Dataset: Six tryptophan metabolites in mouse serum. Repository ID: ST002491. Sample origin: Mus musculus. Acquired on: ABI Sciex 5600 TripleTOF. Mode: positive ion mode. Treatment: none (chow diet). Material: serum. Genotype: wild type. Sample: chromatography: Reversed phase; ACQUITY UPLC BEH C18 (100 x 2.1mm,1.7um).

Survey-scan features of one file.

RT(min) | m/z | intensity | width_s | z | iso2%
6.43 | 689.399 | 2.5e2 | 13 | - | -
6.43 | 161.095 | 2.3e2 | 18 | - | -
6.43 | 624.336 | 2.2e2 | 21 | - | -
6.43 | 677.393 | 2.0e2 | 13 | - | -
6.43 | 239.126 | 1.9e2 | 36 | - | -
6.48 | 303.178 | 2.1e3 | 16 | - | -
6.48 | 929.545 | 1.4e3 | 18 | 1 | 40
6.48 | 283.116 | 1.1e3 | 10 | - | -
6.48 | 454.286 | 7.9e2 | 18 | - | -
6.48 | 594.357 | 7.3e2 | 23 | 2 | -
6.48 | 960.561 | 6.8e2 | 21 | - | -
6.48 | 573.156 | 6.7e2 | 16 | - | -
6.48 | 997.599 | 5.3e2 | 10 | 2 | -
6.48 | 959.557 | 5.2e2 | 31 | - | -
6.48 | 608.344 | 5.2e2 | 21 | - | -
6.48 | 465.275 | 3.9e2 | 13 | - | -
6.48 | 885.519 | 3.2e2 | 31 | - | -
6.48 | 616.338 | 3.1e2 | 13 | - | -
6.48 | 586.360 | 3.1e2 | 26 | - | -
6.48 | 614.058 | 2.8e2 | 13 | - | -
6.48 | 207.100 | 2.6e2 | 34 | - | -
6.48 | 735.440 | 2.6e2 | 31 | - | -
6.48 | 544.343 | 2.4e2 | 31 | - | -
6.48 | 650.744 | 1.8e2 | 13 | - | -
6.48 | 699.443 | 1.8e2 | 16 | - | -
6.48 | 128.950 | 1.8e2 | 23 | - | -
6.52 | 721.424 | 2.2e3 | 23 | 1 | -
6.52 | 727.411 | 3.9e2 | 10 | - | -
6.52 | 671.874 | 3.0e2 | 23 | 2 | -
6.52 | 683.367 | 2.0e2 | 10 | - | -
6.56 | 285.131 | 2.6e3 | 10 | - | -
6.56 | 241.143 | 1.2e3 | 13 | - | -
6.56 | 650.871 | 3.6e2 | 26 | - | -
6.56 | 350.225 | 3.5e2 | 16 | - | -
6.56 | 532.303 | 3.5e2 | 16 | - | -
6.56 | 624.370 | 1.7e2 | 34 | - | -
6.61 | 649.890 | 6.7e2 | 16 | 2 | -
6.61 | 641.893 | 2.3e2 | 28 | - | -
6.61 | 619.880 | 1.9e2 | 21 | - | -
6.61 | 515.820 | 1.8e2 | 31 | - | -
6.65 | 544.331 | 4.3e2 | 23 | - | -
6.65 | 571.352 | 4.1e2 | 21 | - | -
6.65 | 622.217 | 4.0e2 | 16 | - | -
6.65 | 413.269 | 3.1e2 | 52 | - | -
6.65 | 601.358 | 2.4e2 | 10 | - | -
6.65 | 516.322 | 2.2e2 | 21 | - | -
6.65 | 208.944 | 2.1e2 | 62 | - | -
6.65 | 89.939 | 1.3e2 | 28 | - | -
6.69 | 832.492 | 2.4e3 | 16 | 1 | 14
6.69 | 705.421 | 1.3e3 | 13 | - | -
6.69 | 697.427 | 1.2e3 | 13 | - | -
6.69 | 153.090 | 1.2e3 | 13 | - | -
6.69 | 793.933 | 9.5e2 | 13 | - | -
6.69 | 587.338 | 8.9e2 | 23 | 2 | -
6.69 | 112.955 | 8.0e2 | 49 | - | -
6.69 | 672.874 | 7.5e2 | 10 | 2 | -
6.69 | 130.966 | 7.2e2 | 49 | - | -
6.69 | 509.819 | 6.9e2 | 21 | 2 | -
6.69 | 531.802 | 6.7e2 | 21 | - | -
6.69 | 713.913 | 6.4e2 | 16 | - | -
6.69 | 245.138 | 6.3e2 | 23 | - | -
6.69 | 782.450 | 6.3e2 | 18 | 2 | -
6.69 | 707.419 | 6.0e2 | 10 | - | -
6.69 | 644.317 | 5.7e2 | 16 | - | -
6.69 | 279.120 | 5.4e2 | 10 | - | -
6.69 | 720.415 | 5.2e2 | 26 | - | -
6.69 | 657.876 | 4.9e2 | 28 | - | -
6.69 | 818.480 | 4.6e2 | 13 | - | -
6.69 | 470.620 | 4.5e2 | 16 | 3 | -
6.69 | 677.400 | 4.2e2 | 21 | - | -
6.69 | 335.125 | 4.1e2 | 85 | - | -
6.69 | 124.964 | 3.9e2 | 21 | - | -
6.69 | 309.204 | 3.4e2 | 21 | - | -
6.69 | 663.875 | 3.3e2 | 21 | - | -
6.69 | 576.351 | 3.1e2 | 31 | - | -
6.69 | 916.530 | 2.9e2 | 10 | - | -
6.69 | 893.522 | 2.9e2 | 16 | - | -
6.69 | 82.996 | 2.0e2 | 26 | - | -
6.69 | 572.853 | 1.5e2 | 16 | - | -
6.74 | 943.563 | 1.4e3 | 28 | 1 | 43
6.74 | 193.084 | 5.1e2 | 8 | - | -
6.74 | 705.928 | 5.0e2 | 18 | - | -
6.74 | 405.761 | 4.9e2 | 18 | 2 | -
6.74 | 769.943 | 2.9e2 | 16 | - | -
6.74 | 738.404 | 2.8e2 | 16 | - | -
6.74 | 706.902 | 2.6e2 | 23 | - | -
6.74 | 56.011 | 1.1e2 | 67 | - | -
6.78 | 183.101 | 1.8e3 | 8 | - | -
6.78 | 259.154 | 1.6e3 | 10 | - | -
6.78 | 416.286 | 7.7e2 | 10 | - | -
6.78 | 399.259 | 5.7e2 | 10 | - | -
6.78 | 565.354 | 5.2e2 | 21 | 2 | -
6.78 | 881.662 | 5.1e2 | 8 | - | -
6.78 | 881.499 | 4.9e2 | 10 | - | -
6.78 | 444.317 | 4.0e2 | 10 | - | -
6.78 | 839.987 | 3.3e2 | 16 | - | -
6.78 | 933.230 | 3.2e2 | 10 | - | -
6.78 | 461.795 | 3.2e2 | 18 | - | -
6.78 | 119.085 | 3.1e2 | 18 | - | -
6.78 | 697.929 | 3.1e2 | 16 | - | -
6.78 | 571.859 | 2.5e2 | 28 | - | -
6.78 | 165.090 | 2.4e2 | 21 | - | -
6.78 | 927.535 | 2.1e2 | 36 | - | -
6.78 | 221.117 | 1.2e2 | 26 | - | -
6.82 | 209.078 | 1.0e3 | 10 | - | -
6.82 | 151.076 | 7.9e2 | 16 | - | -
6.82 | 838.477 | 3.7e2 | 16 | 2 | -
6.82 | 719.410 | 3.7e2 | 28 | - | -
6.82 | 123.080 | 3.0e2 | 10 | - | -
6.82 | 784.450 | 2.1e2 | 13 | - | -
6.82 | 858.183 | 2.1e2 | 18 | - | -
6.82 | 55.934 | 8.6e1 | 26 | - | -
6.87 | 642.872 | 8.6e2 | 16 | 2 | -
6.87 | 774.947 | 4.3e2 | 18 | 2 | -
6.87 | 507.642 | 3.2e2 | 16 | 3 | -
6.87 | 483.277 | 2.8e2 | 23 | - | -
6.87 | 849.472 | 2.4e2 | 23 | - | -
6.87 | 225.109 | 2.3e2 | 26 | - | -
6.87 | 776.451 | 2.1e2 | 26 | - | -
6.87 | 472.284 | 1.9e2 | 23 | - | -
6.87 | 414.263 | 1.6e2 | 16 | - | -
6.91 | 347.205 | 2.6e3 | 18 | 1 | -
6.91 | 620.887 | 5.1e2 | 26 | 2 | -
6.91 | 830.981 | 5.0e2 | 18 | - | -
6.91 | 109.100 | 4.8e2 | 13 | - | -
6.91 | 167.105 | 4.6e2 | 8 | - | -
6.91 | 461.294 | 4.4e2 | 18 | - | -
6.91 | 713.410 | 4.3e2 | 34 | 1 | -
6.91 | 544.665 | 4.3e2 | 18 | 3 | -
6.91 | 325.222 | 4.0e2 | 13 | - | -
6.91 | 755.391 | 3.2e2 | 16 | - | -
6.91 | 626.889 | 2.9e2 | 18 | 2 | -
6.91 | 327.141 | 2.9e2 | 18 | - | -
6.91 | 872.530 | 2.6e2 | 13 | - | -
6.91 | 699.911 | 2.2e2 | 13 | - | -
6.91 | 96.960 | 2.0e2 | 80 | - | -
6.91 | 800.469 | 2.0e2 | 31 | - | -
6.91 | 737.956 | 1.8e2 | 13 | - | -
6.91 | 83.996 | 1.1e2 | 16 | - | -
6.95 | 698.406 | 1.1e3 | 21 | 2 | -
6.95 | 676.422 | 4.8e2 | 18 | - | -
6.95 | 581.689 | 4.3e2 | 18 | - | -
6.95 | 654.403 | 1.5e2 | 16 | - | -
6.99 | 267.120 | 1.7e3 | 13 | - | -
6.99 | 290.197 | 5.8e2 | 18 | - | -
6.99 | 227.127 | 5.2e2 | 36 | - | -
6.99 | 873.507 | 4.4e2 | 23 | - | -
7.04 | 436.161 | 2.2e3 | 8 | - | -
7.04 | 243.102 | 1.8e3 | 10 | - | -
7.04 | 419.133 | 1.7e3 | 8 | - | -
7.04 | 539.307 | 1.3e3 | 18 | - | -
7.04 | 513.072 | 1.2e3 | 10 | - | -
7.04 | 886.017 | 6.3e2 | 13 | 2 | -
7.04 | 929.043 | 6.1e2 | 13 | 2 | -
7.04 | 731.958 | 6.0e2 | 13 | 2 | -
7.04 | 950.046 | 5.6e2 | 13 | 2 | -
7.04 | 894.018 | 5.4e2 | 26 | 2 | -
7.04 | 699.410 | 5.2e2 | 31 | 1 | -
7.04 | 538.810 | 4.9e2 | 28 | - | -
7.04 | 738.460 | 4.1e2 | 16 | - | -
7.04 | 831.483 | 3.9e2 | 31 | - | -
7.04 | 335.023 | 3.7e2 | 18 | - | -
7.04 | 613.380 | 3.3e2 | 23 | - | -
7.04 | 888.520 | 3.2e2 | 21 | - | -
7.04 | 985.078 | 2.6e2 | 21 | 2 | -
7.08 | 753.939 | 1.3e3 | 21 | 2 | -
7.08 | 594.346 | 7.7e2 | 26 | 2 | -
7.08 | 177.090 | 7.1e2 | 8 | - | -
7.08 | 618.711 | 6.9e2 | 13 | 3 | -
7.08 | 297.131 | 6.8e2 | 23 | - | -
7.08 | 766.481 | 6.3e2 | 8 | - | -
7.08 | 516.827 | 6.1e2 | 23 | 2 | -
7.08 | 768.946 | 5.3e2 | 34 | - | -
7.08 | 984.581 | 4.9e2 | 13 | 1 | -
7.08 | 997.586 | 4.2e2 | 16 | - | -
7.08 | 692.422 | 4.1e2 | 26 | 3 | -
7.08 | 844.491 | 3.9e2 | 16 | - | -
7.08 | 488.308 | 3.7e2 | 16 | 3 | -
7.08 | 614.045 | 3.4e2 | 13 | - | -
7.08 | 788.451 | 3.3e2 | 16 | - | -
7.08 | 213.112 | 3.0e2 | 18 | - | -
7.08 | 586.360 | 2.7e2 | 18 | - | -
7.08 | 858.512 | 2.7e2 | 26 | - | -
7.08 | 715.409 | 2.4e2 | 13 | - | -
7.08 | 799.484 | 2.4e2 | 16 | - | -
7.08 | 217.106 | 2.2e2 | 47 | - | -
7.08 | 951.558 | 2.2e2 | 10 | - | -
7.08 | 573.358 | 2.0e2 | 28 | - | -
7.08 | 209.117 | 1.9e2 | 23 | - | -
7.08 | 61.039 | 1.8e2 | 80 | - | -
7.12 | 465.268 | 2.5e3 | 13 | 1 | -
7.12 | 809.475 | 1.5e3 | 18 | 2 | -
7.12 | 655.734 | 7.5e2 | 16 | 3 | -
7.12 | 824.479 | 7.4e2 | 28 | 2 | -
7.12 | 572.361 | 7.3e2 | 34 | 2 | -
7.12 | 873.011 | 7.0e2 | 21 | - | -
7.12 | 941.549 | 6.9e2 | 16 | 2 | -
7.12 | 443.285 | 5.6e2 | 13 | - | -
7.12 | 793.998 | 4.5e2 | 10 | 2 | -
7.12 | 843.021 | 4.4e2 | 10 | - | -
